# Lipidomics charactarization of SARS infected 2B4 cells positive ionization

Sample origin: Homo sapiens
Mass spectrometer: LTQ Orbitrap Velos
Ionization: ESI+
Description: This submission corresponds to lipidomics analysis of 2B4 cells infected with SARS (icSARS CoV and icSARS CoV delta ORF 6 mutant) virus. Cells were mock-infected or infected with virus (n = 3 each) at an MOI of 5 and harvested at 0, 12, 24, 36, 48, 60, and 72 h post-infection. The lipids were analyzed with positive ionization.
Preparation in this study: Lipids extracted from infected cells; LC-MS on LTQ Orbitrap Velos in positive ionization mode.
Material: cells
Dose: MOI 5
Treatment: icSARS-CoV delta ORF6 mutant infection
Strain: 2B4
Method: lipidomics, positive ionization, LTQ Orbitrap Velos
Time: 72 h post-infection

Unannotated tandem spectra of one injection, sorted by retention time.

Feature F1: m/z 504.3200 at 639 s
low (0-10%): [295.1437, 363.2014, 385.2440, 413.2308, 416.2784, 417.2579, 419.1942, 430.2008, 444.2098, 458.2330, 459.2135, 460.1866, 468.4028, 495.5616]
mid (10-30%): [415.2252, 486.2307]
high (30-70%): [469.1986]
top (70-100%): [487.2203]

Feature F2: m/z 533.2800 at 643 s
low (0-10%): [91.0536, 111.0434, 121.0914, 134.0672, 273.0405, 419.2231, 437.2360]
mid (10-30%): [133.0638]
high (30-70%): [120.0880]
top (70-100%): [119.0847]

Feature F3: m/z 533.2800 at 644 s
mid (10-30%): [119.0329, 120.0407, 132.9962, 134.0663, 235.1549, 236.1096, 237.1092, 244.0446, 307.1683, 308.1010, 309.0876, 398.2235, 399.2041, 473.2585]
high (30-70%): [412.1762, 413.1881]
top (70-100%): [515.3059, 516.2968]

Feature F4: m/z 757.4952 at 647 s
low (0-10%): [184.0381, 269.1546, 307.1559, 429.0539, 503.1937, 622.6407, 624.2698, 651.2623, 663.1299, 713.2530, 727.4656]
mid (10-30%): [603.5513, 623.3672, 722.3033]
high (30-70%): [437.1808, 740.3725]
top (70-100%): [343.1353, 739.3735]

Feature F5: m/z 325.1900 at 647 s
low (0-10%): [101.0592, 107.0485, 139.0717, 269.1319, 297.0083, 307.1297, 313.0030]
mid (10-30%): [149.0588, 150.0622, 151.0719, 161.0796, 162.0831, 165.0872, 165.1171, 268.1243, 307.1668]
top (70-100%): [163.1106, 164.1141]

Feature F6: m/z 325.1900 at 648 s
low (0-10%): [111.0118, 165.0963, 243.0644, 251.1182, 255.1403, 265.1209, 267.1191, 281.2055, 283.1126, 289.1825, 293.0481, 297.0997, 308.1789]
mid (10-30%): [268.1077, 269.1081]
high (30-70%): [132.9868, 279.1486]
top (70-100%): [307.1358]

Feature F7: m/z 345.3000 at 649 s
low (0-10%): [109.1009, 153.0903, 203.1050, 233.1493, 241.2339, 242.2374, 245.1497, 269.1267, 270.1295, 299.1969, 307.1864, 313.2173, 317.2065, 327.1527, 327.1960, 327.2274]
top (70-100%): [271.1228]

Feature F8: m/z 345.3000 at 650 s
low (0-10%): [179.1034, 180.0587, 226.1186, 272.0384, 289.1874, 309.1623, 310.1450, 313.2033, 317.1485, 328.9569]
mid (10-30%): [282.1232, 299.1595, 328.1200]
high (30-70%): [240.1913, 241.2075, 327.1601]
top (70-100%): [242.2104, 271.0864]

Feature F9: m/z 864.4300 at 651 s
low (0-10%): [437.1750, 450.1485, 485.3411, 713.4796, 791.5012, 804.5419, 808.3445, 811.3944, 818.4733, 820.4443]
mid (10-30%): [665.5696, 763.5502, 829.4454]
high (30-70%): [679.5535, 846.5442, 864.4195]
top (70-100%): [653.6425, 847.5100]

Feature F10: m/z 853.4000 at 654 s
low (0-10%): [423.2120, 453.2672, 652.6433, 653.6141, 667.5967, 668.4781, 719.3156, 754.5831, 793.4207, 818.5430, 834.4843, 837.1608]
mid (10-30%): [835.5101, 836.4225]
high (30-70%): [437.1351, 654.5676]
top (70-100%): [438.1544, 439.1525]

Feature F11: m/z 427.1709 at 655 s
low (0-10%): [97.0245, 126.9966, 292.9930, 333.0638, 352.2318, 353.2483, 367.1787, 371.2401, 381.1940, 391.1302, 399.1710, 408.2765, 410.2536]
mid (10-30%): [133.0321, 247.0559, 259.0507, 409.1804]
top (70-100%): [277.0747]

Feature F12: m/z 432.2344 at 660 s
low (0-10%): [280.0701, 414.1632]
mid (10-30%): [297.0762, 298.1041]
top (70-100%): [415.1750]

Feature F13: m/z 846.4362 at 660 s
low (0-10%): [259.2130, 341.3393, 453.3391, 459.1814, 551.3031, 564.5469, 672.2216, 731.5136, 788.5069, 792.4559, 793.5352, 800.5510, 816.1443, 828.5229]
mid (10-30%): [661.6854, 811.3118]
top (70-100%): [415.2104, 432.3038]

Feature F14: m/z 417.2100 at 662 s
low (0-10%): [94.0272, 133.0624, 278.1606, 301.9236, 360.1009, 402.6694, 417.2118]
mid (10-30%): [121.0914]
high (30-70%): [120.0880]
top (70-100%): [119.0847]

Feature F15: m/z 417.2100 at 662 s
low (0-10%): [91.0507, 126.9844, 127.9762, 132.9890, 134.0011, 248.0383, 249.0521, 278.0544, 279.0598, 280.0664, 281.0968, 295.0585, 399.2552]
mid (10-30%): [121.0407, 296.0843, 297.0676]
top (70-100%): [119.0387, 120.0410]

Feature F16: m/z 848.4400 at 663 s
low (0-10%): [715.3415, 788.4526, 832.4235]
mid (10-30%): [383.0669, 432.2992, 434.2748, 663.6459, 813.4749, 829.8546]
high (30-70%): [221.9557, 415.2510, 416.3082, 417.2537, 433.2465, 649.5834, 830.4890, 831.4883]
top (70-100%): [747.5303]

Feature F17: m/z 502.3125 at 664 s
low (0-10%): [195.1707, 291.1199, 322.9968, 361.2667, 372.1188, 391.1659, 409.2468, 413.2785, 446.2505, 472.1472, 493.9185]
mid (10-30%): [373.0833, 415.1581, 428.2933, 429.1438, 467.2362]
high (30-70%): [484.2485]
top (70-100%): [485.2654]

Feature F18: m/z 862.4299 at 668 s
mid (10-30%): [455.2368, 490.0811, 499.3466, 543.5004, 547.5087, 581.8883, 678.0885, 726.7634, 766.2602, 799.3031, 826.3746, 827.3577, 833.2298, 845.3076]
high (30-70%): [651.5893, 775.5492]
top (70-100%): [677.4606, 844.4546]

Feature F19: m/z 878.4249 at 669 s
mid (10-30%): [463.3190, 464.2347, 489.1982, 645.6287, 714.5095, 728.5986, 763.5201, 791.5725, 793.5679, 848.6323]
high (30-70%): [577.5488, 693.6907, 743.3480, 744.3101, 825.5670, 843.4092, 860.7278]
top (70-100%): [861.5466]

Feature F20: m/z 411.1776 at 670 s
low (0-10%): [105.0504, 119.0679, 201.0396, 215.0347, 277.0716, 355.0888, 365.1887, 375.2541, 376.2367, 392.3181, 394.2555]
mid (10-30%): [111.0181, 393.2259]
high (30-70%): [243.0551, 261.0592]
top (70-100%): [132.9821]

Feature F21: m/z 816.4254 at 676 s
low (0-10%): [617.4650, 629.5699, 630.5887, 632.7977, 662.6747, 707.5199, 718.5779, 725.3076, 760.3110, 763.3284, 772.4239, 780.3466, 781.4930, 787.0718, 798.3537, 799.3747]
mid (10-30%): [605.5486]
top (70-100%): [631.5690]

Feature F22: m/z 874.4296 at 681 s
mid (10-30%): [569.2034, 614.6470, 740.3702, 783.2875, 787.5562, 818.3690, 821.4775, 828.6067, 838.5035]
high (30-70%): [559.2849, 675.5284, 773.6041, 839.4283, 856.4993]
top (70-100%): [689.5772, 741.3471, 857.3630, 874.4272]

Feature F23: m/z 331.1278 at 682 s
low (0-10%): [83.0775, 101.0712, 181.0106, 227.0341, 249.1003, 271.1299, 285.1735, 287.1147, 293.2043, 295.1493, 301.1301, 303.2077, 312.2280, 331.1274]
high (30-70%): [174.9953, 231.0676, 313.1654]
top (70-100%): [275.0747]

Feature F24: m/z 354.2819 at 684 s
low (0-10%): [119.0167]
high (30-70%): [337.1214]
top (70-100%): [103.0450, 175.0342]

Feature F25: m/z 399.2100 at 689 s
low (0-10%): [111.1183, 120.0281, 129.0047, 132.9792, 151.0022, 249.0968, 285.0846, 299.1198, 329.1010, 343.1454, 353.1919, 361.2207, 363.1864]
mid (10-30%): [261.0649, 263.0775, 381.1841]
high (30-70%): [279.0849]
top (70-100%): [119.0386]

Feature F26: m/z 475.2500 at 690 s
low (0-10%): [132.9838, 133.9790, 193.0093, 279.1614, 323.0396, 324.0663, 325.0552, 341.0432, 398.1147, 415.1663, 429.1575, 440.2052, 441.2272]
mid (10-30%): [363.1282, 416.1656, 457.1744]
high (30-70%): [458.1772]
top (70-100%): [419.1869]

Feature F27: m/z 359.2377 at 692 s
low (0-10%): [231.1711, 265.1468, 271.0538, 277.0952, 285.1061, 299.1939, 301.1733, 315.2094, 317.1334, 327.0894, 331.2002, 343.0154]
mid (10-30%): [303.0555, 313.1382, 321.2040, 323.1954, 342.1447]
top (70-100%): [341.1469]

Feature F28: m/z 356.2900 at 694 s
low (0-10%): [266.1125, 266.9869, 269.0721, 296.1945, 300.1155, 310.1933, 320.1597, 326.0794, 328.1908]
mid (10-30%): [267.9669]
high (30-70%): [104.0572, 105.0605, 175.0686, 176.0947, 177.0824, 338.2339]
top (70-100%): [103.0485, 339.2080]

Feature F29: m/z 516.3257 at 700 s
low (0-10%): [249.1273, 293.1556, 305.1559, 337.2365, 375.2679, 387.2891, 400.1165, 442.3158, 457.1864, 460.2487, 470.2050, 481.2757, 486.3244, 507.4977]
mid (10-30%): [373.1678, 498.3021]
high (30-70%): [443.2396]
top (70-100%): [499.3089]

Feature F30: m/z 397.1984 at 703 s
low (0-10%): [91.0305, 110.9851, 199.0322, 229.0567, 271.1022, 277.0496, 283.1439, 323.0988, 327.1917, 341.1280, 351.1801, 361.1844, 380.1765]
mid (10-30%): [132.9755, 247.0644, 263.0714, 379.1783]
top (70-100%): [119.0193]

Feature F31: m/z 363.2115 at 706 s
low (0-10%): [177.0204, 195.0642, 221.1307, 241.1030, 251.0543, 257.1957, 259.1344, 303.2021, 327.0637, 346.2423]
mid (10-30%): [249.0971, 317.2007, 335.1874]
high (30-70%): [263.0560, 293.1018, 307.0674, 345.1682]
top (70-100%): [333.1798]

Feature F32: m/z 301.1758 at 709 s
low (0-10%): [173.0741, 203.1206, 217.1065, 227.1599, 229.0716, 231.1553, 240.2374, 241.1874, 243.1983, 257.2015, 259.1126, 265.1291, 282.2316, 284.1811]
mid (10-30%): [245.0830, 273.1763]
high (30-70%): [255.1635]
top (70-100%): [283.1440]

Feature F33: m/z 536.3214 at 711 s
low (0-10%): [97.0643, 119.0849, 167.0545, 189.0924, 221.0823, 223.0625, 264.2676, 359.0269, 461.9459]
mid (10-30%): [149.0437, 184.0723, 344.9737, 415.0329, 460.9477]
high (30-70%): [281.0493, 299.0598]
top (70-100%): [115.0746, 520.9146]

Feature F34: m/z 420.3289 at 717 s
low (0-10%): [248.0359, 304.0978]
mid (10-30%): [136.0829, 151.0717, 233.1490, 298.1240, 301.2118, 346.2399, 350.1032, 356.2010, 366.1851, 392.1782, 402.1632, 406.1648]
high (30-70%): [135.0795, 360.1601, 384.1959]
top (70-100%): [373.2321]

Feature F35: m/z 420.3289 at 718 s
low (0-10%): [213.0574, 343.0288, 346.1988, 350.2578, 360.2188, 363.1633, 375.1604, 384.1805, 388.1436, 392.1986]
mid (10-30%): [373.2232, 374.2035]
high (30-70%): [364.1338, 376.1870, 385.2332, 402.1749]
top (70-100%): [195.0520, 403.1346]

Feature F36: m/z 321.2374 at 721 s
low (0-10%): [111.0277, 161.0646, 177.0878, 215.0898, 239.0929, 261.1445, 265.1175, 275.1461, 279.1152, 285.1980, 293.1349]
mid (10-30%): [133.0275, 195.0753, 221.1110, 233.1235, 291.1802]
top (70-100%): [251.1379, 303.1837]

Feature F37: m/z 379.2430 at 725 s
low (0-10%): [237.1688, 261.0610, 280.0790, 293.1772, 323.1286, 333.1643, 343.1884, 347.1411, 349.1935, 351.1905, 360.2089, 362.1599]
mid (10-30%): [259.1420]
high (30-70%): [361.1903]
top (70-100%): [279.1110]

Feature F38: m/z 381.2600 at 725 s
low (0-10%): [170.9997, 307.1474, 321.1479, 339.2312, 346.1983, 350.1965, 353.2588]
mid (10-30%): [279.0955, 281.1044, 325.1063, 335.1830, 345.1921, 349.1805, 362.2188, 364.1632]
high (30-70%): [185.0339]
top (70-100%): [280.1185, 363.1750]

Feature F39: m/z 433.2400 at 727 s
low (0-10%): [91.0268, 209.0160, 223.0804, 235.1150, 313.0870, 315.1220, 320.8907, 322.8966, 363.1422, 377.1597, 397.2208, 414.2746]
mid (10-30%): [299.1021, 415.2299, 416.1907]
high (30-70%): [253.0919, 283.1026]
top (70-100%): [119.0443]

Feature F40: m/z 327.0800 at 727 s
low (0-10%): [187.0816, 225.1641, 267.1564, 282.1215, 285.2860, 308.2236]
mid (10-30%): [221.0851, 251.0053, 257.0965, 283.1494, 299.2624, 310.2362, 327.0802]
high (30-70%): [253.1347, 271.0748, 281.1003, 291.2086]
top (70-100%): [309.1629]

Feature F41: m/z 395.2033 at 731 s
low (0-10%): [132.9738, 152.9868, 169.0157, 171.0650, 199.0644, 245.0636, 255.0642, 261.0404, 321.1503, 323.1943, 335.1429, 339.1066, 349.2081, 359.2037, 363.1396]
mid (10-30%): [155.0311, 377.1760]
top (70-100%): [225.0514]

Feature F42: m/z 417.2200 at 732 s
low (0-10%): [133.0643, 417.2255]
mid (10-30%): [121.0915]
high (30-70%): [120.0881]
top (70-100%): [119.0849]

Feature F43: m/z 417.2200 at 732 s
low (0-10%): [91.0565, 126.9917, 127.9647, 132.9695, 278.0569, 279.0764, 281.1631, 288.2179, 295.0776, 361.0599, 401.0191]
mid (10-30%): [121.0181, 296.0616, 399.1566, 400.1569]
high (30-70%): [297.0569]
top (70-100%): [119.0292, 120.0183]

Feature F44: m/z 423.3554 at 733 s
low (0-10%): [262.2248, 353.2522, 359.2293, 367.1691, 371.2637, 377.1769, 387.2537, 389.2690, 393.2602, 406.9134]
mid (10-30%): [370.2937]
high (30-70%): [388.3089]
top (70-100%): [405.3059, 406.2807]

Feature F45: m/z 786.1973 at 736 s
low (0-10%): [124.9993, 185.0760, 186.0770, 207.9968, 237.0744, 341.0636, 359.0736, 385.0891, 769.1694]
mid (10-30%): [149.0223]
high (30-70%): [184.0722]
top (70-100%): [193.0483]

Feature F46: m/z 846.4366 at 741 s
low (0-10%): [236.0370, 564.3208, 783.5380, 786.4072, 838.0609]
mid (10-30%): [647.5744, 731.5637, 737.2991, 745.4694, 790.4056, 791.4443, 793.4551, 810.7444, 827.4929]
high (30-70%): [811.5269, 828.4658, 829.4886]
top (70-100%): [661.6012]

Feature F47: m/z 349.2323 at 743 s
low (0-10%): [179.0135, 221.1051, 249.9124, 261.1019, 303.2368, 319.1777, 321.1976]
mid (10-30%): [331.1725]
high (30-70%): [249.0976]
top (70-100%): [279.1180]

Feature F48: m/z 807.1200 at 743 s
low (0-10%): [185.0583, 186.0620, 197.0685, 198.0726, 234.0285, 336.1142, 505.1747, 568.1274, 585.1249, 632.0911, 682.0654, 709.1243]
mid (10-30%): [233.0251, 569.1326, 726.1276]
high (30-70%): [633.0942]
top (70-100%): [184.0721, 790.0883]

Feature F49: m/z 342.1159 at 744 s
low (0-10%): [97.0335, 116.0088, 149.9990, 219.0447, 281.1231, 325.1195]
mid (10-30%): [178.0101, 193.0284, 201.9969, 235.0222, 265.2029]
high (30-70%): [98.0191, 248.0171, 266.0530, 323.1380, 324.1302]
top (70-100%): [132.9833, 150.9946]

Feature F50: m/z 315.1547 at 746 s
low (0-10%): [133.0378, 165.0042, 187.0642, 209.1565, 215.0562, 227.0811, 241.0935, 255.1647, 257.1849, 271.1714, 273.1287, 296.1745, 298.1399]
mid (10-30%): [269.1275, 279.1209, 287.1339]
top (70-100%): [259.0655, 297.1302]

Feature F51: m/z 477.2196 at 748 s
low (0-10%): [105.0692, 151.0729, 172.7919, 177.0913, 264.1532, 265.1046, 279.1247, 383.1848, 407.2971]
mid (10-30%): [133.0638, 135.0795, 221.1471]
top (70-100%): [119.0848]

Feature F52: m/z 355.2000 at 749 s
low (0-10%): [167.0668, 179.0666, 215.0431, 233.0534, 267.1549, 285.0081, 285.1213, 291.2276]
mid (10-30%): [355.1983]
high (30-70%): [221.1497, 249.1444]
top (70-100%): [319.2222]

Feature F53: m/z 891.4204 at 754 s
mid (10-30%): [628.2908, 629.7115, 754.3698, 760.7876, 803.6533, 806.3705, 835.4280, 838.4197, 845.3596, 847.4702]
high (30-70%): [631.5838, 706.7928, 755.6372, 831.4308, 855.8524, 856.6424, 874.4969]
top (70-100%): [873.3608]

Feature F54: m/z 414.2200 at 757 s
low (0-10%): [119.0781, 133.1304, 134.0631, 247.2394, 264.1816, 316.2395, 342.2446, 379.2086]
mid (10-30%): [263.1014, 279.1734, 280.1115, 396.2243]
top (70-100%): [397.1751]

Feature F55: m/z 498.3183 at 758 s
low (0-10%): [228.0800, 313.3456, 378.2587, 435.2595, 461.5526, 462.2513, 489.6688]
mid (10-30%): [102.1027, 272.0675, 273.1320, 357.1944, 442.2303, 452.1964, 463.2196]
high (30-70%): [421.1640, 480.2615, 481.2280]
top (70-100%): [422.1285]

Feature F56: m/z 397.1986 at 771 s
low (0-10%): [111.0353, 159.0509, 187.0811, 223.0624, 229.1039, 271.1042, 277.0592, 291.0876, 337.1404, 341.1234, 361.1782, 380.3016]
mid (10-30%): [133.0100, 247.0631, 263.0511, 351.1848]
high (30-70%): [379.1739]
top (70-100%): [119.0380]

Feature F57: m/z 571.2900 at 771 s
low (0-10%): [107.0485, 108.0519, 133.0639, 134.0672, 137.0858, 173.0950, 174.0981, 191.1058, 192.1088, 285.1465, 287.1527, 325.1778, 327.1837, 571.2839]
mid (10-30%): [286.1501, 326.1807]
high (30-70%): [136.0829]
top (70-100%): [135.0795]

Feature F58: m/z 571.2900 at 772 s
low (0-10%): [173.0336, 553.2706, 554.3688]
mid (10-30%): [265.0778, 266.0729, 267.0655, 284.0951, 459.2300]
high (30-70%): [135.0111, 136.0056, 285.0950, 287.1004, 325.1406, 328.1476, 329.1549]
top (70-100%): [286.1019, 326.1410, 327.1345]

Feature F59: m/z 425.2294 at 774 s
low (0-10%): [91.0599, 141.0284, 151.0480, 171.0952, 187.0714, 233.0780, 277.0780, 365.1978, 383.1534, 390.2916, 407.2796]
mid (10-30%): [133.0388, 161.0946, 215.0551, 275.1318, 291.1176, 408.3309]
top (70-100%): [119.0438]

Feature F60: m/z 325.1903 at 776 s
low (0-10%): [107.0216, 173.0432, 191.1290, 212.9882, 251.1125, 255.1079, 265.1657, 279.1386, 281.1506, 283.1729, 289.1503, 293.2081, 297.1536, 306.1841, 308.1844]
mid (10-30%): [307.1639]
high (30-70%): [135.0312]
top (70-100%): [269.1048]
